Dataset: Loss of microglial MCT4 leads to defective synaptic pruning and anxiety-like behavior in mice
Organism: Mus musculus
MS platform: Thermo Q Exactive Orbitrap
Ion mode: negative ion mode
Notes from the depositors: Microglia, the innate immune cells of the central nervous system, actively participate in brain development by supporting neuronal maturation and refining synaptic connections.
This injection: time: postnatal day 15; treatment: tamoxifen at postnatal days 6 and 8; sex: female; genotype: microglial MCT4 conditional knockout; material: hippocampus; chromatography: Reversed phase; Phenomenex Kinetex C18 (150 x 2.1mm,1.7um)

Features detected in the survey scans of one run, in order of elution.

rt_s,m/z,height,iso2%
247,227.004,4.7e3,-
247,95.951,4.0e3,-
247,94.982,1.5e4,-
247,194.897,1.2e4,-
248,107.035,2.3e4,-
248,400.762,1.6e4,35
248,397.762,9.9e3,-
248,399.762,8.1e3,-
248,157.051,7.7e3,-
248,394.764,7.1e3,-
248,318.848,4.5e3,-
248,315.848,3.8e3,-
248,124.058,3.0e3,-
249,239.871,6.9e4,-
249,242.872,6.4e4,-
249,317.922,1.3e4,-
249,144.976,1.1e4,-
249,210.930,9.2e3,-
249,171.066,6.5e3,-
249,290.893,6.4e3,-
249,292.890,6.2e3,-
249,107.037,5.0e3,-
249,194.917,5.0e3,-
249,116.958,4.8e3,-
249,136.039,4.1e3,-
249,172.965,3.4e3,-
249,236.870,6.6e4,-
249,145.051,1.4e4,-
249,241.870,1.1e4,-
249,208.934,1.1e4,-
249,235.871,6.2e3,-
249,201.077,4.3e3,-
250,235.953,4.5e3,-
250,131.035,8.4e3,-
250,147.066,7.6e3,-
250,146.071,7.4e3,-
250,200.910,4.5e3,-
250,316.847,3.4e3,-
251,273.883,3.2e4,-
251,270.888,7.5e3,-
251,134.071,5.6e3,-
251,274.906,5.4e3,-
251,157.920,4.3e3,-
251,222.014,3.2e3,-
252,178.972,3.3e4,-
252,132.055,3.1e4,-
252,232.965,2.4e4,-
252,178.978,1.2e4,-
252,142.995,1.2e4,-
252,128.979,1.2e4,-
252,196.928,1.1e4,-
252,220.913,1.0e4,-
252,162.066,9.0e3,-
252,116.971,7.6e3,-
252,244.971,6.8e3,-
252,186.938,5.7e3,-
252,178.876,5.7e3,-
252,207.998,5.5e3,-
252,260.975,4.9e3,-
252,213.185,3.5e3,-
252,142.061,3.1e3,-
252,100.984,7.8e4,-
252,152.977,4.6e4,-
252,166.993,4.1e4,-
252,164.956,4.0e4,-
252,204.970,2.9e4,-
252,156.920,2.6e4,-
252,228.931,2.0e4,-
252,168.027,1.5e4,-
252,118.950,1.3e4,-
252,178.902,1.2e4,-
252,138.909,9.7e3,-
252,166.956,9.7e3,-
252,149.046,9.4e3,-
252,102.955,9.3e3,-
252,200.954,9.2e3,-
252,206.897,9.1e3,-
252,223.019,7.8e3,-
252,135.971,7.8e3,-
252,160.050,7.5e3,-
252,164.977,6.7e3,-
252,158.943,6.5e3,-
252,181.875,6.0e3,-
252,180.925,5.1e3,-
252,189.077,5.1e3,-
252,198.931,4.9e3,-
252,234.981,4.6e3,-
252,183.875,4.6e3,-
252,220.965,4.4e3,-
252,276.991,4.0e3,-
252,300.952,4.0e3,-
252,180.951,3.8e3,-
252,272.921,3.5e3,-
253,181.008,2.7e4,-
253,194.988,1.8e4,-
253,209.003,1.4e4,-
253,136.961,1.1e4,-
253,246.981,1.0e4,-
253,116.923,1.0e4,-
253,168.972,8.3e3,-
253,116.024,6.5e3,-
253,244.874,4.5e3,-
253,264.916,3.6e3,-
253,286.973,3.6e3,-
253,230.880,3.5e3,-
253,104.952,3.1e3,-
253,230.955,6.5e3,-
253,256.926,5.3e3,-
253,256.957,4.3e3,-
253,139.039,3.4e3,-
253,248.996,3.4e3,-
253,118.968,3.3e3,-
254,162.959,4.6e4,-
254,218.949,3.2e4,-
254,190.954,3.1e4,-
254,184.949,2.8e4,-
254,188.938,2.4e4,-
254,198.965,2.0e4,-
254,182.988,1.6e4,-
254,200.944,1.3e4,-
254,262.852,1.2e4,-
254,121.050,1.1e4,-
254,180.972,9.4e3,-
254,259.853,8.7e3,-
254,177.982,7.4e3,-
254,258.942,6.1e3,-
254,236.921,6.1e3,-
254,141.021,5.5e3,-
254,184.915,5.5e3,-
254,278.931,5.3e3,-
254,114.988,4.6e3,-
254,276.942,4.6e3,-
254,262.976,4.3e3,-
254,187.061,3.7e3,-
254,123.038,3.7e3,-
254,165.040,3.4e3,-
254,186.887,3.1e3,-
254,205.072,3.0e3,-
254,86.023,9.0e4,-
254,214.939,1.6e4,-
254,164.963,1.5e4,-
254,144.922,1.1e4,-
254,196.022,8.5e3,-
254,150.961,7.0e3,-
254,154.011,5.2e3,-
254,262.927,5.2e3,-
254,224.915,4.7e3,-
254,242.941,4.6e3,-
254,186.876,4.5e3,-
254,196.935,4.3e3,-
254,261.853,4.2e3,-
254,151.061,4.1e3,-
254,116.078,3.8e3,-
254,144.110,3.8e3,-
254,180.874,3.6e3,-
254,322.873,3.5e3,-
254,294.903,3.2e3,-
255,254.961,3.3e4,-
255,128.958,8.3e3,-
255,144.055,7.8e3,-
255,246.960,6.4e3,-
255,270.942,6.3e3,-
255,369.021,5.6e3,-
255,138.997,4.3e3,-
255,184.889,4.1e3,-
255,124.982,4.1e3,-
255,258.986,3.6e3,-
255,308.858,3.3e3,-
255,256.854,8.8e3,-
255,137.054,3.3e3,-
255,236.015,3.2e3,-
256,184.874,9.1e3,-
256,258.852,5.5e3,-
256,137.045,5.1e3,-
256,191.056,3.2e3,-
256,264.854,5.1e3,-
256,149.034,4.6e3,-
256,158.897,4.2e3,-
256,234.932,3.7e3,-
256,162.899,3.5e3,-
256,172.965,3.0e3,-
257,182.874,5.7e3,-
257,126.055,4.9e3,-
257,140.977,3.3e3,-
257,206.949,3.2e3,-
259,162.887,1.1e4,-
259,162.888,9.2e3,-
259,260.852,8.4e3,-
259,351.860,3.5e3,-
260,314.928,5.3e3,-
260,125.059,3.3e3,-
260,336.795,4.8e3,-
260,318.848,4.6e3,-
260,168.042,4.3e3,-
260,173.056,3.5e3,-
261,118.049,3.0e3,-
262,103.013,7.3e4,-
262,80.000,4.5e3,-
262,129.018,3.5e3,-
262,91.029,1.0e5,-
